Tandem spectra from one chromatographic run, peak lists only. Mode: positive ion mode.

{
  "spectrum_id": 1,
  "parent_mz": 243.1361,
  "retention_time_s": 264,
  "peaks": [[80.9476,199],[97.1042,320],[116.9178,311],[243.1359,10000]]
}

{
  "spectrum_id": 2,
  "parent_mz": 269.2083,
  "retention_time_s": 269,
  "peaks": [[97.1029,5693],[184.9663,3057],[194.9586,2500],[249.1609,5278],[253.2122,3611],[269.2087,10000]]
}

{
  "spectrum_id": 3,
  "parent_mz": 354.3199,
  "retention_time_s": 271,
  "peaks": [[77.0054,1049],[99.0636,2098],[101.0436,856],[107.0553,878],[111.1198,1392],[113.0848,921],[117.0745,728],[127.0972,1263],[131.0905,2720],[135.0849,792],[147.0848,1520],[218.9239,835],[251.2434,771],[295.2775,1456],[313.2914,2698],[314.2903,1221],[331.3053,10000],[332.3064,4519],[334.3084,771],[349.3152,878],[350.3173,942],[354.3236,7964]]
}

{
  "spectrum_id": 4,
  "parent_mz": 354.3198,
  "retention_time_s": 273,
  "peaks": [[75.0251,1138],[77.0065,744],[95.0159,2517],[97.1034,897],[99.0625,1488],[101.0430,700],[113.0755,700],[117.0765,744],[129.0704,875],[131.0878,722],[132.0925,766],[147.0866,1598],[159.1198,722],[272.2509,744],[295.2813,1772],[296.2649,678],[298.2389,766],[313.2926,2209],[331.3038,10000],[332.3041,2013],[349.3209,1882],[354.3197,6807]]
}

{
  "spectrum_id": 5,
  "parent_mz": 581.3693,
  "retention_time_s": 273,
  "peaks": [[90.9777,958],[262.9208,659],[276.9375,659],[340.3640,839],[350.1554,958],[419.0629,778],[458.8390,479],[522.8653,718],[568.1035,839],[579.1642,958],[581.3638,10000]]
}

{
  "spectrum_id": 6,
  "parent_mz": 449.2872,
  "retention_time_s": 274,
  "peaks": [[149.0250,652],[192.8737,595],[205.0451,652],[229.0833,499],[267.2242,557],[316.1689,345],[321.2380,557],[331.2253,422],[337.2018,634],[376.7494,537],[411.1660,595],[449.2850,10000]]
}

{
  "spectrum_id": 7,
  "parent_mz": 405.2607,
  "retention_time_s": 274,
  "peaks": [[147.0155,605],[179.0703,435],[197.0131,416],[218.8684,567],[276.8895,302],[284.2375,548],[284.2641,1815],[285.2621,756],[376.3176,454],[391.7521,321],[402.9757,548],[403.3773,435],[405.2626,10000]]
}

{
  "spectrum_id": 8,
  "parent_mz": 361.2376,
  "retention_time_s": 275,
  "peaks": [[88.0764,4617],[111.0779,4464],[135.1241,6154],[215.1047,5847],[237.1861,5078],[256.9285,5232],[299.9075,2616],[323.2314,4310],[341.0785,3846],[345.1614,4310],[359.2248,4153],[359.2740,10000]]
}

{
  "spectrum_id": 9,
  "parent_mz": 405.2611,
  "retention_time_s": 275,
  "peaks": [[80.9486,1340],[248.0847,1168],[248.8099,894],[267.9555,756],[283.2620,790],[322.9185,1134],[325.1932,859],[342.1924,550],[344.8905,825],[345.2046,1237],[373.1754,997],[387.2111,1272],[403.2349,619],[403.3650,2028],[405.2617,10000]]
}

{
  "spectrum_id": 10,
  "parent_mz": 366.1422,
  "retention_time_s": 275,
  "peaks": [[117.9952,2048],[152.1545,2105],[182.9784,1929],[208.9605,2222],[248.8119,1111],[284.1320,2282],[286.9346,1403],[287.9942,1988],[322.8388,2282],[328.2084,1345],[349.3092,2339],[364.2037,1462],[366.1433,10000]]
}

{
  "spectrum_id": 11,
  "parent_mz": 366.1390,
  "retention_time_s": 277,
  "peaks": [[111.0833,1415],[154.0558,1369],[178.9978,1227],[236.9828,849],[243.0996,1509],[329.2043,2076],[350.2789,1085],[364.2770,1462],[366.1392,10000]]
}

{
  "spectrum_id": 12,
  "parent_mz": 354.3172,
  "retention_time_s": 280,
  "peaks": [[75.0284,2134],[77.0042,1128],[99.0619,2103],[101.0468,1708],[111.0640,1006],[113.0773,2866],[118.0781,1311],[129.0724,2286],[131.0888,1586],[132.9898,884],[141.1094,1006],[145.0634,1097],[147.0828,1464],[153.1111,1586],[295.1616,945],[296.2852,1769],[313.2916,2012],[314.2964,1525],[330.2178,1097],[331.3049,10000],[332.3083,3262],[354.3212,5244]]
}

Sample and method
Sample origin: Homo sapiens
Instrument: maXis
Run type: standard
Study: DrugMetabolism
Repository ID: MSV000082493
